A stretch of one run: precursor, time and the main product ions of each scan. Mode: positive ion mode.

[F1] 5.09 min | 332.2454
332.249=5 327.247=9 326.244=48 276.710=6 255.170=8 227.175=9 226.174=4 225.171=25 220.168=14 213.160=34 196.133=14 185.165=17 150.129=5 143.089=8 142.086=100 115.094=6 114.090=88 112.086=40 95.059=7

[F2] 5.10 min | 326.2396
225.171=7 213.159=7 196.135=6 195.103=6 185.164=8 142.085=45 132.065=15 114.090=100 112.086=19 95.060=8

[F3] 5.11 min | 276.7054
273.164=5 235.111=20 232.134=5 231.112=6 220.143=5 220.088=100 205.101=17 204.093=5 203.084=17 192.094=37 191.086=6 190.078=6 128.106=14 114.091=4 100.110=7

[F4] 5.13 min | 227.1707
202.078=52 191.084=34 186.058=31 182.026=35 181.095=38 162.062=31 150.114=30 149.056=29 142.068=100 139.087=47 136.110=34 136.077=38 125.072=38 121.027=31 118.940=31 115.057=37 113.070=40 112.021=93 110.069=57 106.067=34 100.931=36 95.058=63

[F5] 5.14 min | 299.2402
258.229=13 244.213=9 241.192=11 239.187=9 227.176=9 199.180=5 156.102=44 142.086=11 129.109=6 128.106=81 114.091=17 112.086=14 101.114=6 100.111=100

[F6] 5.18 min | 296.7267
258.229=18 241.192=11 239.187=12 227.176=11 199.180=4 157.105=4 156.101=50 142.086=10 129.110=7 128.106=81 114.091=15 112.086=17 101.114=6 100.111=100

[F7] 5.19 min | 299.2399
258.229=19 241.193=9 239.187=12 227.176=11 199.181=5 185.165=4 157.105=5 156.101=49 142.086=10 129.109=7 128.106=85 114.091=16 112.086=17 101.114=7 100.111=100

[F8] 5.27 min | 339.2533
339.258=6 327.247=5 326.244=29 283.718=8 255.170=5 241.191=5 227.176=34 225.171=31 213.160=29 210.149=13 199.180=8 196.133=7 185.165=16 156.102=30 143.089=8 142.086=100 128.106=28 115.094=5 114.090=91 112.086=49 100.111=29 95.059=9

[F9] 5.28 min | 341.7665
340.259=34 339.257=5 326.244=25 283.717=7 255.170=6 244.213=6 227.175=32 225.171=27 213.160=28 210.149=12 199.180=7 196.133=8 185.165=16 156.101=27 143.089=8 142.086=100 128.106=28 115.094=6 114.090=94 112.086=44 100.111=34 95.059=8

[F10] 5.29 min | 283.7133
263.139=10 235.112=6 221.091=6 220.088=40 205.101=7 203.086=6 192.093=14 184.080=8 183.076=100

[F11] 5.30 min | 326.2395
326.244=6 227.175=9 213.160=11 210.149=13 202.192=10 199.181=5 196.133=9 185.165=13 157.137=15 156.102=8 150.130=7 144.044=9 142.086=19 132.065=12 128.107=21 114.091=54 104.052=4 101.114=7 100.111=100 100.074=5

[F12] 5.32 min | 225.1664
210.128=25 193.102=9 181.094=6 178.075=11 165.068=15 132.081=8 121.029=17 120.080=26 119.072=100 118.064=44 117.058=10 115.054=27 114.090=11 112.085=8 110.071=11 107.047=10 106.064=9 105.070=7 104.049=7 103.053=34 95.085=9 95.060=10

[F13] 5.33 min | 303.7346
258.229=5 241.192=5 156.101=26 129.110=4 128.106=40 114.090=5 112.086=7 101.114=8 100.111=100

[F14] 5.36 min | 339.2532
339.257=7 327.247=5 326.244=33 283.717=8 255.170=6 239.186=11 227.175=32 225.171=21 220.168=6 213.160=29 210.149=11 196.133=9 185.165=19 156.101=27 143.089=8 142.086=100 128.106=26 115.094=5 114.090=85 112.086=52 100.111=48 95.059=9

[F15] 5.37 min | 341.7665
340.260=27 339.258=5 326.244=33 283.718=7 255.171=5 239.187=11 227.176=28 225.171=19 220.168=6 213.160=29 210.149=11 196.133=9 185.165=19 156.102=26 143.089=8 142.086=100 128.106=27 115.094=5 114.090=90 112.086=49 100.111=47 95.059=10

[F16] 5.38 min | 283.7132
281.185=5 235.111=12 231.080=4 221.092=20 220.088=100 205.100=15 204.093=5 203.085=12 193.097=6 192.094=30 191.086=7 183.076=13

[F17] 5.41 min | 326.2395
326.243=17 323.143=9 227.175=7 213.160=19 210.148=11 196.133=18 185.165=12 170.154=27 157.137=11 150.129=18 147.112=6 142.085=30 132.065=100 130.085=8 129.102=15 128.106=13 120.080=9 114.090=75 110.070=10 104.052=7 100.111=100 95.084=8

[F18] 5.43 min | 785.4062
785.410=100 782.471=4 764.430=4 731.728=5 664.548=4 513.291=5 490.126=4 474.074=4 405.094=4 400.139=4 397.243=5 320.182=4 314.118=5 225.107=5 178.118=4 177.116=4 170.154=7 133.085=16 132.065=13 129.104=4 125.106=6 100.110=9

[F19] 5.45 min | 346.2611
341.263=7 340.259=36 326.244=7 290.725=8 269.186=8 244.213=6 241.191=7 234.183=13 227.176=26 225.171=31 224.164=8 213.160=16 210.149=12 199.180=8 185.165=15 156.101=68 142.086=52 128.106=73 114.090=46 112.086=49 100.111=100 95.059=9

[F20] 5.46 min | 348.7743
340.260=34 326.244=7 290.725=8 269.186=8 244.213=7 241.191=8 234.183=12 227.176=26 225.171=28 224.165=8 213.160=16 210.149=12 199.180=10 185.165=15 156.101=67 142.086=58 128.106=74 114.090=54 112.086=49 101.114=6 100.111=100 95.059=9

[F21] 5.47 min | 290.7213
216.105=8 211.143=5 189.114=8 188.110=100 144.044=6 120.047=14 116.048=4 103.020=12 100.111=10 100.075=7 95.084=4

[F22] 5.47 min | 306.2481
285.033=4 259.231=8 258.229=43 241.194=10 241.043=7 199.181=7 156.101=48 141.113=8 139.086=4 132.080=6 129.109=6 128.106=76 114.090=8 101.114=7 100.111=100

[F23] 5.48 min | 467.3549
354.276=27 349.277=25 348.778=36 346.766=28 346.264=39 340.260=40 326.244=50 244.094=24 227.174=21 225.171=24 224.163=18 222.057=16 213.162=38 199.181=16 185.166=19 156.100=44 143.089=16 142.085=71 128.106=69 114.091=94 112.085=55 100.110=100

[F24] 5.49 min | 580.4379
580.439=41 467.359=31 363.138=37 354.275=66 346.265=38 341.258=26 340.258=70 279.082=30 241.192=25 234.185=30 227.174=46 224.166=35 216.106=31 213.161=24 210.150=54 199.180=25 188.107=33 156.102=74 142.086=60 128.106=41 112.088=31 100.111=100

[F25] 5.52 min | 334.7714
326.244=14 291.228=5 290.726=9 253.042=8 239.187=5 234.183=19 227.175=23 225.171=4 213.159=11 210.149=14 202.191=16 199.181=8 196.133=5 185.164=7 157.138=6 156.101=18 142.086=39 128.106=17 114.090=42 112.086=11 101.114=6 100.111=100

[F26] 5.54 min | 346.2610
346.265=7 341.263=7 340.259=36 326.244=11 290.725=9 244.213=7 241.191=10 239.186=13 234.183=9 227.175=36 225.171=20 213.160=15 210.149=14 199.180=14 185.165=12 156.101=56 142.086=79 128.106=55 114.090=69 112.086=52 100.111=100 95.059=9

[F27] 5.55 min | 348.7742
341.263=6 340.259=33 326.244=11 290.725=7 244.213=8 241.191=8 239.187=12 234.183=7 227.175=33 225.171=16 213.160=14 210.149=14 199.180=13 185.165=11 156.101=52 142.086=75 128.106=54 114.090=69 112.086=46 101.114=6 100.111=100 95.059=8

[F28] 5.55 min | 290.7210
272.037=18 270.028=21 242.049=77 229.041=34 228.102=17 211.143=31 196.044=61 188.109=20 178.032=36 170.027=57 156.101=18 152.053=19 129.102=17 128.107=100 114.092=20 112.076=17 110.071=18 110.059=21 104.051=21 100.111=64 100.074=41 95.084=33

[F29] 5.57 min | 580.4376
580.437=52 414.815=32 393.209=29 354.269=31 351.194=28 346.266=59 340.262=82 326.244=43 314.105=51 242.043=36 228.182=31 227.176=58 217.105=28 213.161=52 210.149=36 156.101=32 142.085=100 133.084=74 132.066=31 128.112=30 114.091=56 100.111=73

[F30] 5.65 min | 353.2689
353.273=4 340.259=5 297.733=5 269.186=6 244.213=6 241.191=18 227.175=14 225.171=18 224.164=7 210.149=6 199.180=11 157.105=5 156.101=54 142.086=23 129.109=5 128.106=62 114.090=21 112.086=28 101.114=5 100.111=100 95.059=5

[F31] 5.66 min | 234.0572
216.105=4 190.107=5 189.113=9 188.110=100 186.058=4 132.101=65 120.047=15 104.052=8 103.020=39 95.084=5

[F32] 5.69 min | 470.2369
371.313=5 356.288=12 355.786=29 354.275=19 353.775=42 353.273=100 340.259=12 298.234=5 297.733=12 241.191=7 239.186=7 234.116=8 227.175=7 225.170=6 199.180=4 188.110=6 156.102=19 142.085=6 133.085=10 128.106=6 112.086=16 100.111=23

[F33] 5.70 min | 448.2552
445.803=12 445.305=16 439.250=10 412.805=15 385.294=11 353.274=24 245.186=26 232.128=12 201.123=22 199.124=12 188.109=17 177.112=53 173.128=23 166.089=17 155.099=22 146.093=17 144.076=16 133.086=100 129.101=23 124.081=13 102.066=25 100.112=17

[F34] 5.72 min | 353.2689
353.273=5 340.259=19 297.733=6 241.191=10 239.186=15 234.183=7 227.175=17 225.170=8 224.164=11 213.160=5 210.149=6 199.180=9 185.165=6 157.105=5 156.101=57 142.086=21 128.106=56 114.090=19 112.086=34 101.114=6 100.111=100 95.059=6

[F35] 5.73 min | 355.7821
354.275=18 340.259=18 297.733=5 241.191=10 239.187=15 234.183=7 227.175=16 225.170=6 224.164=10 213.160=5 210.149=6 199.180=9 185.165=6 157.105=5 156.101=57 142.086=22 128.106=57 114.090=21 112.086=33 101.114=6 100.111=100 95.059=6

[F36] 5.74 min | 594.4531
310.182=16 309.178=100 196.094=14 133.085=8

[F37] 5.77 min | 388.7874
340.259=19 333.754=10 333.252=25 327.247=12 326.244=68 282.715=4 277.211=12 276.710=36 255.170=17 227.175=16 225.171=26 220.168=31 213.160=26 196.133=19 185.165=17 150.129=4 143.089=8 142.086=100 114.090=52 112.086=36

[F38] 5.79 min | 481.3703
354.274=10 340.260=10 326.243=9 227.176=13 213.160=12 210.147=9 199.180=12 188.104=12 177.112=35 166.090=21 156.102=31 155.101=10 144.077=36 144.043=11 142.086=47 134.090=10 133.085=100 129.101=14 128.106=27 124.081=10 114.091=32 100.111=40

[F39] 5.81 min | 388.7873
388.791=5 340.259=20 333.753=11 333.252=28 327.247=12 326.244=70 282.715=5 277.211=13 276.710=40 255.170=17 227.175=18 225.171=27 220.168=32 213.160=26 196.133=18 185.165=18 143.089=8 142.086=100 114.090=48 112.086=34

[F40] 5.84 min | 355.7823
354.275=13 340.259=15 258.228=5 241.192=7 239.186=12 234.183=7 227.175=15 224.164=4 210.149=8 199.180=9 185.164=5 156.101=41 142.086=25 128.106=40 114.090=24 112.086=23 101.114=6 100.111=100 95.059=4

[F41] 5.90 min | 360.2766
360.280=4 354.275=20 304.741=5 241.191=17 239.186=15 227.175=8 224.164=12 199.180=9 157.105=4 156.101=53 128.106=50 114.090=4 112.086=26 101.114=6 100.111=100 95.059=4

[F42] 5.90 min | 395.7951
354.275=18 341.262=13 340.761=16 340.259=97 326.244=56 284.219=18 283.717=52 269.186=12 255.170=13 227.175=46 225.171=41 220.167=25 213.160=31 210.149=17 196.133=16 185.165=22 156.101=42 142.086=100 128.106=25 114.090=52 112.086=56 100.111=90

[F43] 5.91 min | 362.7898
354.275=20 304.741=4 241.191=15 239.186=15 227.175=8 224.164=12 199.180=9 157.105=4 156.101=51 128.106=50 114.090=4 112.086=25 101.114=6 100.111=100 95.059=4

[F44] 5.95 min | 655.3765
655.376=20 554.930=4 459.281=6 418.974=5 406.297=6 371.229=8 331.177=6 327.200=7 287.147=9 283.174=12 243.123=6 239.149=7 221.140=8 195.124=6 177.112=37 175.096=7 157.085=6 155.070=5 134.089=7 133.085=100 131.069=7 111.042=5

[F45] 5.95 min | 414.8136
370.290=14 358.215=15 356.243=15 354.275=13 340.260=20 326.243=44 299.704=15 227.175=20 221.092=11 213.159=26 196.133=12 185.165=25 174.058=14 156.102=28 149.023=36 142.086=100 129.102=23 128.106=18 118.067=53 114.091=49 112.086=32 100.111=71

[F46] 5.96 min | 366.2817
258.229=16 241.200=5 227.176=7 156.101=35 142.086=11 141.113=5 129.104=6 128.106=88 114.091=27 101.114=7 100.111=100

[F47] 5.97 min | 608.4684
555.930=31 555.433=58 554.937=47 470.382=33 398.312=32 370.290=70 364.281=29 354.277=23 340.258=37 326.245=80 283.715=33 213.160=32 195.122=26 185.164=33 156.102=47 142.086=100 133.086=85 129.101=79 128.107=25 114.090=30 112.085=32 100.111=80

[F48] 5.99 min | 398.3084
354.275=14 340.761=8 340.259=42 327.247=14 326.243=78 284.219=10 283.717=32 269.186=8 255.170=14 241.191=8 227.175=31 225.171=24 213.160=35 210.149=14 185.165=25 156.101=28 143.089=8 142.086=100 128.106=17 114.090=58 112.086=34 100.111=36

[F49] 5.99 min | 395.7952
354.275=14 340.761=10 340.259=46 327.246=13 326.243=73 284.219=11 283.717=32 269.186=8 255.170=15 241.191=8 227.175=34 225.171=24 213.159=32 210.148=13 196.133=9 185.165=23 156.101=26 142.086=100 128.106=15 114.090=56 112.086=36 100.111=32

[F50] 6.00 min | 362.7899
362.794=4 354.275=18 258.229=6 241.191=15 239.186=13 227.175=9 224.164=9 199.180=10 156.101=52 142.086=8 128.106=50 114.090=8 112.086=19 101.114=6 100.111=100

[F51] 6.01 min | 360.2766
354.275=18 258.229=6 241.191=15 239.186=13 227.175=8 224.164=9 199.180=10 156.101=50 142.086=8 128.106=50 114.090=9 112.086=20 101.114=6 100.111=100

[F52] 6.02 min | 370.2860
370.290=100 368.287=1 368.269=1 366.286=2 365.288=1 364.953=7 364.287=23 358.944=2 312.290=2 295.226=3 294.892=6 289.216=2 257.196=3 156.101=2 142.085=1 129.102=11 128.107=2 100.111=7

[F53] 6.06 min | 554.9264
554.931=100 548.424=14 547.921=13 499.888=5 402.809=6 395.800=4 385.294=7 370.288=5 365.952=5 340.260=5 326.244=8 286.142=7 257.195=4 221.138=4 198.147=6 177.112=10 155.098=4 133.085=22 129.102=7 124.080=5 102.066=6 100.111=4

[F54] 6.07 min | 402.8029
354.275=13 347.769=11 347.267=29 341.263=8 340.259=41 326.244=15 291.227=11 290.725=32 269.186=10 241.191=9 227.176=33 225.171=26 213.160=15 210.149=15 185.165=12 156.102=46 142.086=36 128.106=27 114.090=19 112.086=35 101.114=6 100.111=100

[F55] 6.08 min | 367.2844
248.199=5 241.191=8 239.186=9 224.164=7 213.196=4 156.101=26 128.106=25 112.086=14 101.114=6 100.111=100

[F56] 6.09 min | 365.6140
311.749=10 255.207=4 248.199=9 241.191=13 239.186=16 224.164=9 213.196=6 156.101=33 128.106=16 112.086=20 101.114=6 100.111=100

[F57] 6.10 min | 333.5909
330.250=17 328.254=52 327.920=100 322.247=17 321.915=28 321.738=21 312.227=9 275.207=6 261.200=8 260.197=65 258.198=6 257.197=13 242.188=5 213.160=29 199.144=41 195.149=6 185.165=22 172.153=8 171.149=70 147.112=41 130.086=19 129.101=54

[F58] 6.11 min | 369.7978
368.290=15 248.199=5 241.191=9 239.186=9 224.164=8 213.196=5 156.101=28 128.106=27 112.086=14 101.114=6 100.111=100

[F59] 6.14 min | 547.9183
547.923=100 545.290=10 436.337=8 435.836=12 435.337=11 434.834=24 405.822=7 405.321=11 402.807=8 370.301=7 369.802=20 368.291=17 367.790=19 367.288=48 326.244=12 312.289=6 177.113=9 156.102=9 133.085=28 129.101=9 112.086=9 100.111=18

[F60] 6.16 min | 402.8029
354.275=26 347.769=15 347.267=37 340.259=46 326.244=43 290.725=21 283.717=25 269.186=11 241.191=10 239.186=18 227.175=38 225.171=16 220.167=12 213.160=23 210.149=15 185.165=17 156.101=52 142.086=79 128.106=29 114.090=40 112.086=46 100.111=100

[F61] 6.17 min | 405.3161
354.275=25 347.769=12 347.267=34 340.259=44 326.243=42 290.725=16 283.717=27 269.186=11 239.186=20 227.175=38 225.171=13 220.167=14 213.159=22 210.149=15 196.133=10 185.165=17 156.101=49 142.086=81 128.106=29 114.090=44 112.086=44 100.111=100

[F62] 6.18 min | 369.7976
369.802=4 368.291=10 354.275=5 258.229=5 241.192=7 239.187=6 224.164=5 156.101=30 128.106=29 112.086=9 101.114=6 100.111=100

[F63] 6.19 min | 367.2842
354.274=4 258.228=5 241.191=7 239.186=6 224.164=5 156.101=28 128.106=27 112.086=9 101.114=6 100.111=100

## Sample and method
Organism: Photorhabdus or Xenorhabdus
MS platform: impact
Preparation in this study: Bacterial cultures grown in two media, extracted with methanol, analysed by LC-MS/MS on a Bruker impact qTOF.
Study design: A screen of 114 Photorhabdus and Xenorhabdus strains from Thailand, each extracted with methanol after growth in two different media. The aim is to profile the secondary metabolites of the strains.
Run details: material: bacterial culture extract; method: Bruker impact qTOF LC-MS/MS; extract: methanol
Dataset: PhotoXeno Thai screen
Keywords: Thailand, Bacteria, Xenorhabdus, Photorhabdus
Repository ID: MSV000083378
